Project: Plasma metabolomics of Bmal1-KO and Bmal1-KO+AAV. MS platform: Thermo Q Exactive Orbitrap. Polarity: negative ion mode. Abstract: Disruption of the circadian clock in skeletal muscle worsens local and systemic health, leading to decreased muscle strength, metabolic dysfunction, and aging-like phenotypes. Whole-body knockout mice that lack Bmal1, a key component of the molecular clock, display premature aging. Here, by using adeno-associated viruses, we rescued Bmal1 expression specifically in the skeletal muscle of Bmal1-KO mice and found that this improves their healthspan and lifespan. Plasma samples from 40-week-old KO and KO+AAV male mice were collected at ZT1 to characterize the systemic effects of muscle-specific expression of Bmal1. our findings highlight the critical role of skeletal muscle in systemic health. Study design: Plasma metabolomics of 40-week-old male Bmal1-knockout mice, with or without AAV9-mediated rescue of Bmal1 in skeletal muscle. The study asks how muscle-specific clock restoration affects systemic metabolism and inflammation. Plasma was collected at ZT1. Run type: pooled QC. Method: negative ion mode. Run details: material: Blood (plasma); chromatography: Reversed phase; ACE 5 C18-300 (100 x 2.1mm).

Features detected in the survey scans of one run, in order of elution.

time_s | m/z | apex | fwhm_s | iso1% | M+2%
38 | 292.930 | 4.1e4 | 3 | - | -
38 | 306.951 | 3.7e4 | 2 | - | -
38 | 548.786 | 3.2e4 | 2 | - | -
38 | 440.888 | 3.2e4 | 3 | - | -
38 | 316.888 | 2.9e4 | 3 | - | -
38 | 298.908 | 2.6e4 | 2 | - | -
38 | 538.829 | 2.4e4 | 3 | - | -
38 | 480.877 | 2.4e4 | 2 | - | -
38 | 564.830 | 2.4e4 | 1 | - | -
38 | 417.829 | 2.3e4 | 2 | - | -
38 | 78.977 | 2.2e4 | 2 | - | -
38 | 134.875 | 2.2e4 | 2 | - | -
38 | 497.800 | 2.2e4 | 2 | - | -
38 | 330.877 | 2.1e4 | 1 | - | -
38 | 384.857 | 2.1e4 | 1 | - | -
38 | 486.882 | 2.1e4 | 2 | - | -
38 | 270.913 | 1.3e5 | 3 | - | -
38 | 322.929 | 1.2e5 | 3 | - | -
38 | 382.860 | 9.4e4 | 2 | - | -
38 | 474.869 | 5.5e4 | 2 | - | -
38 | 246.925 | 5.1e4 | 3 | - | -
38 | 232.951 | 4.4e4 | 3 | - | -
38 | 138.963 | 4.3e4 | 3 | - | -
38 | 156.962 | 4.0e4 | 3 | - | -
38 | 408.874 | 4.0e4 | 4 | - | -
38 | 502.860 | 3.9e4 | 2 | - | -
38 | 294.884 | 3.6e4 | 2 | - | -
38 | 314.909 | 2.7e4 | 1 | - | -
38 | 356.905 | 2.5e4 | 2 | - | -
38 | 416.832 | 2.3e4 | 1 | - | -
38 | 308.863 | 2.1e4 | 2 | - | -
38 | 244.914 | 2.0e4 | 2 | - | -
38 | 276.896 | 2.0e4 | 1 | - | -
38 | 144.923 | 2.0e4 | 2 | - | -
38 | 226.997 | 1.7e5 | 3 | - | -
38 | 306.925 | 1.0e5 | 3 | - | -
38 | 262.869 | 7.6e4 | 3 | - | -
38 | 283.939 | 4.5e4 | 2 | - | -
38 | 92.993 | 2.8e4 | 3 | - | -
38 | 512.819 | 2.8e4 | 1 | - | -
38 | 542.852 | 2.7e4 | 2 | - | -
38 | 96.988 | 2.7e4 | 3 | - | -
38 | 181.225 | 2.3e4 | 1 | - | -
38 | 306.907 | 2.0e4 | 2 | - | -
38 | 284.938 | 2.0e4 | 1 | - | -
39 | 184.950 | 1.6e5 | 4 | - | -
39 | 128.975 | 7.6e4 | 3 | - | -
39 | 144.943 | 7.2e4 | 4 | - | -
39 | 142.950 | 3.9e4 | 5 | - | -
39 | 264.935 | 3.8e4 | 3 | - | -
39 | 197.902 | 3.1e4 | 2 | - | -
39 | 354.901 | 2.7e4 | 2 | - | -
39 | 480.803 | 2.3e4 | 2 | - | -
39 | 416.871 | 2.1e4 | 2 | - | -
39 | 116.986 | 2.0e4 | 3 | - | -
39 | 231.955 | 7.3e4 | 3 | - | -
39 | 90.027 | 5.1e4 | 33 | - | -
39 | 225.897 | 3.2e4 | 3 | - | -
39 | 420.871 | 2.8e4 | 3 | - | -
39 | 147.939 | 2.6e4 | 2 | - | -
39 | 138.907 | 2.5e4 | 2 | - | -
39 | 232.763 | 2.2e4 | 1 | - | -
39 | 156.929 | 2.1e4 | 2 | - | -
39 | 291.883 | 2.1e4 | 1 | - | -
39 | 336.858 | 2.0e4 | 2 | - | -
39 | 222.936 | 2.0e4 | 4 | - | -
39 | 220.965 | 1.2e5 | 4 | - | -
39 | 170.871 | 9.5e4 | 4 | - | -
39 | 188.933 | 6.8e4 | 4 | - | -
39 | 172.868 | 5.5e4 | 4 | - | -
39 | 110.984 | 5.1e4 | 3 | - | -
39 | 128.878 | 3.9e4 | 4 | - | -
39 | 217.865 | 3.5e4 | 2 | - | -
39 | 205.839 | 2.5e4 | 1 | - | -
39 | 227.967 | 2.2e4 | 3 | - | -
39 | 207.836 | 2.2e4 | 1 | - | -
39 | 291.050 | 1.1e5 | 1 | - | -
39 | 157.942 | 7.5e4 | 2 | - | -
39 | 136.910 | 7.4e4 | 4 | - | -
39 | 126.881 | 6.9e4 | 2 | - | -
39 | 196.985 | 5.2e4 | 4 | - | -
39 | 232.915 | 4.5e4 | 2 | - | -
39 | 240.911 | 3.5e4 | 4 | - | -
39 | 297.900 | 2.8e4 | 1 | - | -
39 | 328.895 | 2.6e4 | 1 | - | -
39 | 149.937 | 2.6e4 | 2 | - | -
39 | 260.911 | 2.2e4 | 1 | - | -
39 | 193.926 | 2.0e4 | 1 | - | -
39 | 201.932 | 1.5e5 | 2 | - | -
39 | 180.899 | 1.0e5 | 4 | - | -
39 | 251.062 | 1.0e5 | 1 | - | -
39 | 170.941 | 8.7e4 | 1 | - | -
39 | 258.915 | 8.3e4 | 4 | - | -
39 | 261.039 | 5.0e4 | 1 | - | -
39 | 145.931 | 4.5e4 | 2 | - | -
39 | 277.061 | 4.0e4 | 1 | - | -
39 | 261.017 | 3.7e4 | 1 | - | -
39 | 223.068 | 3.6e4 | 1 | - | -
39 | 182.896 | 3.4e4 | 3 | - | -
39 | 249.067 | 2.7e4 | 1 | - | -
39 | 359.038 | 2.6e4 | 2 | - | -
39 | 216.939 | 2.5e4 | 2 | - | -
39 | 275.073 | 2.4e4 | 1 | - | -
40 | 131.082 | 1.6e5 | 1 | - | -
40 | 324.911 | 1.4e5 | 1 | - | -
40 | 192.970 | 1.1e5 | 4 | - | -
40 | 197.940 | 4.7e4 | 2 | - | -
40 | 179.936 | 4.7e4 | 2 | - | -
40 | 157.011 | 4.7e4 | 2 | - | -
40 | 254.974 | 3.6e4 | 1 | - | -
40 | 277.012 | 3.4e4 | 1 | - | -
40 | 199.936 | 3.4e4 | 1 | - | -
40 | 326.903 | 2.4e4 | 2 | - | -
40 | 329.026 | 2.2e4 | 2 | - | -
40 | 126.979 | 1.6e5 | 4 | - | -
40 | 204.992 | 1.6e5 | 1 | - | -
40 | 176.997 | 1.5e5 | 1 | - | -
40 | 145.098 | 1.2e5 | 1 | - | -
40 | 202.996 | 1.0e5 | 2 | - | -
40 | 204.956 | 1.0e5 | 2 | - | -
40 | 199.070 | 8.5e4 | 2 | - | -
40 | 102.956 | 7.8e4 | 2 | - | -
40 | 148.967 | 7.7e4 | 2 | - | -
40 | 378.917 | 6.5e4 | 1 | - | -
40 | 225.968 | 5.7e4 | 1 | - | -
40 | 376.925 | 5.5e4 | 1 | - | -
40 | 297.067 | 5.0e4 | 1 | - | -
40 | 244.984 | 4.3e4 | 1 | - | -
40 | 148.983 | 3.5e4 | 1 | - | -
40 | 267.057 | 2.3e4 | 1 | - | -
40 | 293.956 | 2.2e4 | 1 | - | -
40 | 408.944 | 1.9e4 | 1 | - | -
40 | 197.111 | 1.6e5 | 2 | - | -
40 | 333.107 | 1.5e5 | 2 | - | -
40 | 362.943 | 1.4e5 | 1 | - | -
40 | 330.996 | 1.3e5 | 1 | - | -
40 | 110.970 | 1.2e5 | 3 | - | -
40 | 414.956 | 1.2e5 | 2 | - | -
40 | 235.109 | 1.0e5 | 2 | - | -
40 | 296.998 | 1.0e5 | 1 | - | -
40 | 383.009 | 7.7e4 | 2 | - | -
40 | 450.997 | 7.5e4 | 1 | - | -
40 | 349.081 | 7.1e4 | 1 | - | -
40 | 251.083 | 6.8e4 | 1 | - | -
40 | 281.024 | 5.9e4 | 1 | - | -
40 | 212.106 | 5.5e4 | 1 | - | -
40 | 312.972 | 5.5e4 | 1 | - | -
40 | 430.930 | 5.2e4 | 1 | - | -
40 | 371.084 | 5.1e4 | 1 | - | -
40 | 229.011 | 5.1e4 | 1 | - | -
40 | 265.099 | 4.9e4 | 2 | - | -
40 | 319.070 | 4.8e4 | 1 | - | -
40 | 138.860 | 4.3e4 | 1 | - | -
40 | 322.997 | 3.9e4 | 1 | - | -
40 | 264.119 | 3.9e4 | 1 | - | -
40 | 256.970 | 3.8e4 | 1 | - | -
40 | 345.968 | 3.4e4 | 1 | - | -
40 | 397.981 | 3.2e4 | 1 | - | -
40 | 250.949 | 3.2e4 | 1 | - | -
40 | 98.906 | 3.1e4 | 3 | - | -
40 | 104.954 | 2.9e4 | 1 | - | -
40 | 255.010 | 2.6e4 | 1 | - | -
40 | 85.011 | 2.6e4 | 1 | - | -
40 | 313.053 | 2.0e4 | 1 | - | -
40 | 398.982 | 1.3e5 | 2 | - | -
40 | 317.133 | 9.9e4 | 2 | - | -
40 | 385.121 | 9.6e4 | 2 | - | -
40 | 249.125 | 9.3e4 | 2 | - | -
40 | 317.112 | 7.9e4 | 1 | - | -
40 | 437.136 | 7.5e4 | 1 | - | -
40 | 401.094 | 7.5e4 | 2 | - | -
40 | 287.123 | 7.3e4 | 2 | - | -
40 | 466.971 | 7.2e4 | 1 | - | -
40 | 503.011 | 5.8e4 | 1 | - | -
40 | 453.109 | 5.8e4 | 2 | - | -
40 | 475.111 | 4.8e4 | 2 | - | -
40 | 534.957 | 4.7e4 | 1 | - | -
40 | 274.972 | 4.5e4 | 2 | - | -
40 | 138.997 | 4.3e4 | 1 | - | -
40 | 318.936 | 4.0e4 | 1 | - | -
40 | 222.958 | 3.9e4 | 2 | - | -
40 | 505.124 | 3.7e4 | 1 | - | -
40 | 586.971 | 3.7e4 | 1 | - | -
40 | 295.002 | 3.6e4 | 2 | - | -
40 | 307.023 | 3.3e4 | 1 | - | -
40 | 392.972 | 3.2e4 | 1 | - | -
40 | 281.926 | 3.1e4 | 1 | - | -
40 | 139.022 | 3.1e4 | 2 | - | -
40 | 638.986 | 2.9e4 | 1 | - | -
40 | 385.099 | 2.9e4 | 1 | - | -
40 | 403.001 | 2.9e4 | 2 | - | -
40 | 100.904 | 2.8e4 | 1 | - | -
40 | 290.970 | 2.4e4 | 1 | - | -
40 | 384.121 | 2.1e4 | 1 | - | -
41 | 296.968 | 9.9e4 | 2 | - | -
41 | 156.975 | 9.1e4 | 2 | - | -
41 | 355.111 | 8.7e4 | 2 | - | -
41 | 303.096 | 7.6e4 | 2 | - | -
41 | 518.985 | 7.5e4 | 1 | - | -
41 | 92.006 | 6.8e4 | 9 | - | -
